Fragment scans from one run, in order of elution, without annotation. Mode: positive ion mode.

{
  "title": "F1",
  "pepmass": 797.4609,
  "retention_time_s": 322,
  "peaks": [[423.3584, 999], [441.3685, 805], [141.0172, 493], [424.3618, 289], [203.1774, 273], [442.3691, 256], [163.0594, 221], [159.0266, 202], [247.2028, 159], [217.1917, 151], [599.3851, 151], [221.1867, 149], [177.1622, 142], [177.0374, 137]]
}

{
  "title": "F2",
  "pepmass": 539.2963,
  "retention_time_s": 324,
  "peaks": [[459.3404, 999], [142.9368, 453], [460.3455, 369], [441.3303, 213], [442.3321, 118], [461.3493, 63], [423.3150, 42], [416.1982, 31], [443.3327, 28], [537.3290, 25], [357.2771, 22], [255.2074, 20], [457.3241, 20], [439.3136, 20]]
}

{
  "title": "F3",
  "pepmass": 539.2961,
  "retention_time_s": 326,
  "peaks": [[459.3400, 999], [460.3448, 339], [142.9372, 213], [441.3297, 206], [504.3094, 168], [379.2961, 107], [442.3347, 62], [461.3519, 58], [201.1619, 52], [477.3528, 39], [505.3057, 35], [159.1140, 34], [351.3034, 31], [423.3134, 29]]
}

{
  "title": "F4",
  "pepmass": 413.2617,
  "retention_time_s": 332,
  "peaks": [[413.2620, 999], [411.2164, 435], [337.2475, 221], [355.2597, 221], [357.2780, 114], [135.1149, 106], [147.1153, 101], [159.1147, 99], [356.2622, 99], [373.2699, 98], [173.1312, 87], [81.0703, 70], [107.0844, 67], [251.1797, 67]]
}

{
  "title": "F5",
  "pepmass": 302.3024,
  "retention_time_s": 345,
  "peaks": [[302.3025, 999], [284.2899, 165], [106.0850, 79], [240.2642, 63], [282.2767, 43], [204.1749, 42]]
}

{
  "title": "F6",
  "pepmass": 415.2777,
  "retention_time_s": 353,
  "peaks": [[415.2776, 999], [357.2758, 297], [413.2304, 126], [395.2893, 109], [395.2217, 99], [147.1147, 84], [358.2788, 82], [161.1308, 78], [135.1153, 70], [175.1456, 70], [215.1768, 60], [221.1517, 56], [159.1172, 52], [396.2252, 51]]
}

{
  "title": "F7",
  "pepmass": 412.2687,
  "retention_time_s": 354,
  "peaks": [[357.2744, 999], [395.2228, 390], [358.2794, 261], [395.2904, 238], [135.1144, 173], [161.1311, 172], [149.1306, 172], [175.1463, 167], [215.1770, 125], [121.0998, 118], [147.1144, 113], [109.1004, 111], [247.1664, 106], [133.1000, 100]]
}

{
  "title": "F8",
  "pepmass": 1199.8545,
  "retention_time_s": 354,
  "peaks": [[415.2779, 999], [416.2811, 253], [807.5658, 139], [808.5686, 73], [433.2881, 62], [417.2841, 38], [809.5715, 20], [357.2750, 18], [434.2912, 17], [608.4141, 13], [608.9144, 12]]
}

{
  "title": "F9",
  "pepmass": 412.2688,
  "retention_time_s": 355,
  "peaks": [[357.2749, 999], [358.2791, 310], [395.2226, 260], [149.1318, 198], [215.1796, 183], [247.1639, 180], [147.1152, 180], [161.1304, 176], [121.1000, 160], [95.0846, 144], [135.1147, 140], [201.1634, 134], [175.1467, 134], [395.2895, 131]]
}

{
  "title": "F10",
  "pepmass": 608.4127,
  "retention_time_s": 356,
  "peaks": [[357.2755, 999], [431.2397, 426], [449.2566, 407], [358.2811, 239], [450.2581, 141], [432.2464, 130], [467.2657, 90], [413.2382, 74], [339.2640, 69], [394.2593, 66], [175.1482, 58], [147.1159, 55], [247.1660, 55], [229.1917, 52]]
}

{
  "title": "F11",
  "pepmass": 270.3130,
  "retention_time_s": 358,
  "peaks": [[270.3128, 999], [186.2200, 400], [187.2208, 46], [184.2044, 30], [85.0997, 18]]
}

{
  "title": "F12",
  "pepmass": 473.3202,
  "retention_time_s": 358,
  "peaks": [[473.3189, 999], [306.2772, 186], [471.3025, 132], [431.2369, 16], [413.2334, 15], [449.2533, 13], [397.3034, 11], [432.2507, 9], [395.2202, 8], [423.0740, 8], [165.0879, 7], [437.2641, 7], [429.2242, 7], [415.2762, 6]]
}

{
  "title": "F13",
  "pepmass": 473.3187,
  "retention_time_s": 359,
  "peaks": [[473.3188, 999], [306.2764, 157], [471.3031, 72], [397.3069, 8], [423.0746, 7], [147.1147, 7], [159.1111, 6], [450.2632, 6], [413.2331, 6]]
}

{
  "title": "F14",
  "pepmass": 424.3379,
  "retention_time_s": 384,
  "peaks": [[424.3383, 999], [85.0274, 922], [144.0992, 167], [317.1781, 98], [147.1148, 96], [121.0980, 77], [86.0304, 71], [107.0839, 56], [165.1246, 55], [335.1829, 47], [97.0972, 46], [81.0673, 44]]
}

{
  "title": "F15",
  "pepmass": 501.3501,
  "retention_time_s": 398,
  "peaks": [[501.3502, 999], [499.3701, 279], [499.2978, 90]]
}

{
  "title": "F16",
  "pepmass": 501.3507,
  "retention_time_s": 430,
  "peaks": [[501.3484, 999], [128.9523, 55]]
}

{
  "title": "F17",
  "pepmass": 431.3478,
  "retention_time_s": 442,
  "peaks": [[151.0743, 999], [152.0770, 152], [217.1196, 113], [165.0889, 94], [191.1037, 87], [221.1158, 77], [177.0890, 67], [337.2025, 51], [431.3513, 46], [319.1958, 45], [145.0981, 34], [193.1222, 31], [111.0791, 30]]
}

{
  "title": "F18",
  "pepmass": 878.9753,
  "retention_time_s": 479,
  "peaks": [[204.0853, 999], [572.5195, 273], [186.0753, 217], [554.5114, 192], [366.1349, 153], [126.0540, 148], [138.0531, 147], [144.0642, 129], [573.5222, 123], [205.0880, 119], [282.2761, 109], [555.5181, 105], [168.0639, 85], [350.1409, 66]]
}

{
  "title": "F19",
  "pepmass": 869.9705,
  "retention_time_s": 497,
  "peaks": [[204.0851, 999], [186.0744, 442], [264.2667, 414], [126.0536, 257], [536.4999, 197], [366.1356, 175], [138.0536, 174], [168.0648, 163], [518.4871, 147], [205.0869, 139], [144.0647, 99], [350.1443, 95], [537.4989, 85], [265.2718, 74]]
}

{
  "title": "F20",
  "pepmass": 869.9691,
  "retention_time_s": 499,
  "peaks": [[204.0852, 999], [264.2686, 406], [186.0746, 376], [536.5015, 241], [518.4842, 184], [366.1372, 165], [126.0546, 135], [138.0549, 130], [168.0644, 115], [205.0882, 113], [537.5031, 88], [144.0642, 84], [252.2670, 67], [350.1444, 66]]
}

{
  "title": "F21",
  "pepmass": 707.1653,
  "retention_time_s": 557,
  "peaks": [[707.1666, 999], [356.0657, 39], [224.0710, 27], [504.6674, 18], [361.0186, 17], [285.8129, 17]]
}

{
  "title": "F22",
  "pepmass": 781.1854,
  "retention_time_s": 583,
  "peaks": [[781.1818, 999], [356.0712, 36], [284.8138, 32], [355.0686, 27], [342.7728, 27], [357.0683, 25], [226.9505, 21], [281.0492, 21], [361.0355, 21], [282.0507, 19], [301.0559, 17], [285.8100, 17]]
}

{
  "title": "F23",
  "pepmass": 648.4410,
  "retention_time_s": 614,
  "peaks": [[592.5251, 999], [648.4382, 840], [593.5273, 407], [158.9632, 69], [594.5307, 55], [80.9441, 51], [82.9452, 45]]
}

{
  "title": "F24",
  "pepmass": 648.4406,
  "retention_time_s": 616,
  "peaks": [[648.4385, 999], [592.5261, 821], [593.5316, 373], [594.5308, 94], [216.9210, 74], [90.9771, 70], [117.9590, 64], [645.5009, 63], [80.9473, 54]]
}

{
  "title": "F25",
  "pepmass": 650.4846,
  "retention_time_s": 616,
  "peaks": [[648.1017, 999], [648.4370, 779], [592.5239, 624], [648.7745, 512], [593.5249, 233], [647.3571, 177], [648.3741, 137], [647.4329, 52], [594.5399, 35], [184.8871, 33]]
}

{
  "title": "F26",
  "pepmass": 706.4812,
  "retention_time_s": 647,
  "peaks": [[706.4804, 999], [216.9205, 200], [226.9521, 124], [200.9498, 79], [206.8949, 68], [158.9631, 56], [686.8047, 54], [90.9760, 49]]
}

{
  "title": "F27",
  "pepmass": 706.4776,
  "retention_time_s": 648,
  "peaks": [[706.4766, 999], [216.9210, 56], [132.9877, 38], [226.9521, 37], [369.0009, 30], [704.6887, 26], [208.8942, 26]]
}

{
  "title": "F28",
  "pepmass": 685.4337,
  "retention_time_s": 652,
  "peaks": [[685.4331, 999], [685.3138, 10]]
}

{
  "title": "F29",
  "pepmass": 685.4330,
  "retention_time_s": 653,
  "peaks": [[685.4335, 999]]
}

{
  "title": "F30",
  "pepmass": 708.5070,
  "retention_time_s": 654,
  "peaks": [[706.4802, 999], [706.1453, 987], [706.8125, 515], [551.3263, 115], [607.3884, 114], [663.4539, 101], [495.2636, 86], [608.3942, 55], [664.4480, 47], [496.2668, 32], [552.3279, 29], [706.7172, 24], [226.9483, 20], [439.2078, 20]]
}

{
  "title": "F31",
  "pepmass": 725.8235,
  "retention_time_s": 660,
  "peaks": [[685.4341, 999], [725.8264, 766], [686.4407, 488], [226.9513, 127], [216.9229, 100], [687.4554, 61], [90.9744, 51], [706.4824, 41], [158.9636, 35]]
}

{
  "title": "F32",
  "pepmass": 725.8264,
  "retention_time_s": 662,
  "peaks": [[725.8287, 999], [685.4299, 555], [686.4440, 271], [216.9226, 99], [226.9497, 84], [687.4458, 80], [352.8929, 34], [670.6019, 30]]
}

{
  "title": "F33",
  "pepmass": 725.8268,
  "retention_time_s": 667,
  "peaks": [[725.8271, 999], [685.4330, 190], [686.4314, 73], [226.9523, 43], [158.9627, 35], [216.9192, 30], [218.9185, 22], [583.8896, 19], [687.4417, 18], [80.9463, 16]]
}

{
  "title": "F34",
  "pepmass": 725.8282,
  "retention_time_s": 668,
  "peaks": [[725.8264, 999], [685.4326, 201], [686.4357, 74], [216.9214, 55], [226.9514, 45], [158.9646, 36], [687.4390, 23], [670.6124, 18], [90.9758, 17], [186.1229, 17]]
}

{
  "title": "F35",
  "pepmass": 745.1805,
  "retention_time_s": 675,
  "peaks": [[745.1765, 999], [158.9655, 81], [226.9502, 57], [725.4897, 48], [743.2362, 46], [216.9239, 43], [725.8305, 39], [743.0007, 38], [710.4693, 37]]
}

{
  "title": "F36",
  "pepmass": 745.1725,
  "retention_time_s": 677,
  "peaks": [[745.1745, 999], [226.9492, 62], [158.9685, 42], [742.5043, 34], [743.0046, 26]]
}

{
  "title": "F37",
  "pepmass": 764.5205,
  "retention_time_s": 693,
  "peaks": [[764.5221, 999], [226.9527, 175], [158.9613, 70]]
}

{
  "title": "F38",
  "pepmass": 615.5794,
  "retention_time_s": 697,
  "peaks": [[615.5797, 999], [158.9631, 20]]
}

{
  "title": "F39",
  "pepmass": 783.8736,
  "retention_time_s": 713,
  "peaks": [[783.8708, 999], [781.1906, 54], [158.9641, 32], [612.9229, 31]]
}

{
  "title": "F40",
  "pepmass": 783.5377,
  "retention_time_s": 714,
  "peaks": [[783.5347, 999], [226.9484, 39], [781.1935, 33], [216.9238, 33]]
}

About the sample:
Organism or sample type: Homo sapiens
Mass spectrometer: maXis
Preparation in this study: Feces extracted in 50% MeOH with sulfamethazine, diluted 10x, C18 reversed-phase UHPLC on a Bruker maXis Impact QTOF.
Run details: method: C18 RP-UHPLC, Bruker maXis Impact; extract: 50% methanol; clinical group: HIV infection with opioid and methamphetamine addiction; material: feces; treatment: no buffer
Title: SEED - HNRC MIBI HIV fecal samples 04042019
